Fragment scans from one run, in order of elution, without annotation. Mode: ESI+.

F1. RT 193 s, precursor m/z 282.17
178.0786  3%
208.0978  7%
218.0522  4%
220.0220  4%
222.1116  11%
236.0799  13%
238.0545  17%
239.1331  4%
246.0356  8%
246.9820  4%
254.1297  8%
264.0899  100%
264.9835  23%
272.9023  3%

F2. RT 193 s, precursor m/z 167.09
110.9938  23%
119.9681  15%
120.9950  100%
125.0760  7%
140.0267  6%
149.0309  11%
149.9688  9%

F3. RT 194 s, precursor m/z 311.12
153.1995  4%
247.0693  4%
249.0287  8%
251.1232  4%
265.1255  13%
266.1330  6%
267.1291  9%
275.0437  8%
276.0114  3%
281.1205  4%
283.0918  6%
293.0144  100%
294.0970  14%

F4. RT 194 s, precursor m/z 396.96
323.1769  6%
333.0249  5%
335.1256  8%
336.1184  5%
337.2097  8%
339.8914  7%
351.0619  26%
351.9653  21%
353.0535  17%
360.1145  7%
361.0687  12%
378.0457  57%
379.0256  100%
380.0241  18%

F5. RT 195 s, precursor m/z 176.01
58.0102  7%
100.0385  12%
108.9930  19%
126.9862  22%
130.0428  16%
131.0634  10%
134.0799  22%
140.1278  10%
144.1171  57%
148.0561  14%
153.1988  9%
157.0952  45%
157.9983  100%
158.9362  8%

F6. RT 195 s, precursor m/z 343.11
281.3027  6%
283.1255  4%
297.1185  12%
297.9988  4%
299.0842  16%
307.1134  10%
315.0663  5%
324.2204  7%
325.0477  100%
326.0273  26%

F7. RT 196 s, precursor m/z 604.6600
354.2927  4%
439.1070  10%
458.3017  4%
523.4485  8%
544.2297  6%
550.3464  6%
560.1837  26%
561.2554  9%
568.1529  18%
569.2408  18%
582.1808  6%
586.1226  93%
587.0984  100%
588.2246  11%

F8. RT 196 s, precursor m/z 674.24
496.8267  9%
568.1270  9%
586.3955  8%
594.0848  18%
614.1646  29%
620.9746  8%
637.9985  13%
638.8043  8%
643.2195  8%
651.5400  14%
655.2439  28%
656.1025  100%
657.0767  14%
665.0605  11%

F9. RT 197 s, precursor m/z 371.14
181.0179  6%
225.0451  6%
308.3285  4%
310.1209  7%
311.2235  4%
325.2110  13%
326.0967  9%
327.1211  15%
335.0483  14%
335.9532  6%
352.1002  23%
353.0199  100%
354.0781  18%
361.8125  4%

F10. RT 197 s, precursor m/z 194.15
110.0004  4%
134.9949  6%
138.0418  8%
147.0384  100%
148.0546  14%
149.1339  5%
151.1291  4%
152.0426  14%
153.0244  16%
158.9154  14%
166.0741  17%
173.1457  3%
176.0376  59%
177.0052  22%

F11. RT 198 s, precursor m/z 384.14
320.0537  5%
322.0562  8%
324.0482  7%
338.0968  8%
340.0984  12%
341.0822  5%
348.0496  16%
349.0933  4%
366.0843  100%
367.1700  15%

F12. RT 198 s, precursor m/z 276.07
128.0067  6%
202.1514  5%
212.0921  8%
216.1743  13%
217.1744  5%
230.1320  17%
231.1838  5%
232.1729  18%
233.1664  5%
233.9821  9%
248.0647  9%
256.9875  11%
258.0480  100%
259.0586  19%

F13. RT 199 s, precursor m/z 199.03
69.0041  8%
81.0712  9%
82.9794  15%
93.0827  7%
96.9187  11%
107.0651  9%
114.0790  8%
121.0877  11%
157.9443  25%
163.0771  7%
175.8559  100%
180.0813  10%
181.0050  40%
182.0686  10%

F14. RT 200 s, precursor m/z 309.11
246.1316  4%
247.0811  5%
248.0135  4%
249.0387  4%
250.1333  5%
262.0532  4%
263.1047  10%
264.0960  5%
265.1970  11%
273.0631  16%
281.1415  8%
290.1651  26%
291.0879  100%
292.1039  18%

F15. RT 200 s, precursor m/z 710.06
434.8867  7%
439.3164  14%
473.2334  8%
493.1891  7%
579.7200  10%
627.1836  8%
638.1346  9%
648.1376  12%
665.2585  27%
666.1497  17%
674.1768  17%
691.2192  50%
692.1352  100%
693.0363  14%

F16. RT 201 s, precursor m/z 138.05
69.0259  6%
82.0399  8%
84.0016  5%
91.9237  3%
96.0369  48%
96.9494  22%
104.0380  4%
109.8849  37%
110.9750  23%
120.0996  45%
120.9333  100%

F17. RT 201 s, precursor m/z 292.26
128.0692  100%
129.0385  77%
230.0738  4%
232.0101  4%
233.1418  4%
246.0365  6%
247.1328  7%
248.0782  8%
249.1138  5%
255.9426  5%
274.0610  34%
275.0442  21%

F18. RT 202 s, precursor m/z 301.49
238.0860  5%
240.0705  7%
241.1660  5%
242.1107  7%
255.0271  13%
256.0659  13%
257.0272  12%
258.0474  10%
265.1760  10%
266.1445  5%
273.1474  9%
283.0095  100%
284.0353  58%
285.2647  6%

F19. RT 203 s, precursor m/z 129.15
60.0415  5%
82.9322  100%
83.9551  91%
85.9359  12%
86.9537  16%
97.0170  14%
100.9063  12%
102.0559  15%
110.8736  35%
111.9429  30%

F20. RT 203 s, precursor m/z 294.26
128.0515  82%
129.0437  65%
220.1429  7%
232.0847  10%
234.1786  13%
248.0969  17%
249.0658  16%
250.0233  24%
251.1395  8%
257.9948  9%
265.9988  8%
276.0771  100%
277.0218  51%
285.1497  7%

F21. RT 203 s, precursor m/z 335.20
128.0275  49%
273.0222  7%
274.2292  5%
276.0533  4%
289.1889  13%
290.1144  14%
291.1834  17%
292.0593  9%
299.0768  7%
300.0779  5%
307.1442  5%
317.0836  100%
318.0778  43%
326.1130  7%

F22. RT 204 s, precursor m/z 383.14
293.1437  3%
293.9222  4%
319.0497  5%
321.0494  8%
323.0436  4%
328.9950  4%
337.0813  14%
339.0967  9%
346.9695  12%
355.0378  3%
365.0160  100%
366.0313  19%

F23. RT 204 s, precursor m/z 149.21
87.0606  8%
92.0986  8%
103.1065  13%
105.0751  14%
105.9476  16%
107.1296  12%
108.0042  13%
113.0825  10%
120.9495  46%
125.9503  8%
128.9001  9%
130.9488  100%
132.0034  26%
141.0265  16%

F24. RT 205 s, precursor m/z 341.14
253.1301  3%
277.1376  3%
279.1940  5%
280.2418  3%
281.1132  5%
295.1430  13%
296.0800  6%
297.1562  12%
298.2516  5%
305.0069  10%
313.1577  4%
323.0452  100%
324.1595  19%

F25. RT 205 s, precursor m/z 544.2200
482.2173  11%
483.2557  6%
484.0818  8%
498.0147  8%
499.0746  11%
499.9361  11%
500.5862  9%
503.0634  7%
505.8412  6%
508.0323  18%
508.9210  16%
525.3177  23%
526.1808  100%
527.1251  23%

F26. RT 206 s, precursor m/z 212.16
83.9314  8%
107.0704  8%
151.0173  6%
152.0430  9%
152.9892  5%
166.1205  15%
166.9967  8%
168.0429  6%
170.1054  9%
176.0741  7%
183.9953  10%
193.9979  100%
195.0649  6%
203.8613  5%

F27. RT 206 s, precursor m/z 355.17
267.0538  4%
293.0918  6%
295.1073  5%
309.0724  13%
310.0235  6%
311.0518  14%
312.1131  7%
319.0575  9%
320.0352  5%
327.1393  3%
336.1741  6%
337.0567  100%
338.0626  28%
346.1878  4%

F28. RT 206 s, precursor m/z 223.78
119.9357  25%
162.0981  11%
163.0205  12%
167.9987  12%
177.0360  31%
177.9910  23%
179.1054  19%
180.0076  10%
181.0441  10%
195.1084  12%
196.1383  11%
205.0335  98%
205.9867  100%
207.0065  29%

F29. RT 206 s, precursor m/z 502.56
440.1986  4%
441.1926  5%
443.2715  4%
449.0128  4%
455.9854  5%
457.0892  5%
458.1402  13%
459.0592  5%
466.1095  7%
466.9946  21%
480.9147  7%
484.1310  100%
485.0386  85%
493.3466  8%

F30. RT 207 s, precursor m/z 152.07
93.1186  4%
95.9267  13%
106.8655  6%
108.9339  12%
109.9199  99%
110.8939  30%
112.0581  10%
116.8719  10%
119.9363  4%
120.9277  4%
124.0595  31%
124.9315  14%
133.9762  100%
135.0470  33%

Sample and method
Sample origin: Spheciospongia vesparium
Acquired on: 7T LTQ FT Ultra, Thermo Fisher Scientific
Setting: near-shore hard bottom reef
Material: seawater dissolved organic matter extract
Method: reverse phase LC, positive ESI, FT-ICR
Treatment: exhalent seawater
Project: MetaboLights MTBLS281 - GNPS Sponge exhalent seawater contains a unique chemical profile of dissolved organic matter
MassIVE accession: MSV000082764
